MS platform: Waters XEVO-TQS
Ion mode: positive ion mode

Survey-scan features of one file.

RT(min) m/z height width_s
18.98 562.809 3.3e7 358
18.98 292.771 2.0e7 119
18.98 553.976 1.6e7 206
18.98 227.038 1.3e7 12
18.98 822.222 1.3e7 24
18.98 822.158 1.3e7 14
18.98 563.385 1.3e7 152
18.98 808.397 1.2e7 9
18.98 120.598 1.2e7 24
18.98 824.206 1.1e7 15
18.98 95.252 1.1e7 118
18.98 836.559 1.1e7 14
18.98 325.030 1.1e7 40
18.98 836.175 1.1e7 12
18.98 836.239 1.1e7 23
18.98 836.111 1.0e7 10
18.98 836.495 1.0e7 12
18.98 470.962 9.9e6 23
18.98 325.286 9.6e6 12
19.00 562.937 2.5e7 178
19.00 822.542 1.4e7 29
19.00 822.606 1.3e7 17
19.00 836.303 1.3e7 13
19.00 81.171 1.2e7 118
19.00 227.230 1.2e7 13
19.00 794.444 1.1e7 9
19.00 325.158 1.0e7 37
19.00 824.526 1.0e7 10
19.00 808.333 1.0e7 11
19.00 824.462 1.0e7 16
19.00 796.236 1.0e7 6
19.00 822.734 1.0e7 8
19.00 233.119 9.6e6 16
19.01 426.926 2.0e7 147
19.01 553.592 1.9e7 138
19.01 226.974 1.4e7 14
19.01 227.102 1.3e7 17
19.01 233.183 1.3e7 20
19.01 226.718 1.2e7 14
19.01 226.910 1.2e7 14
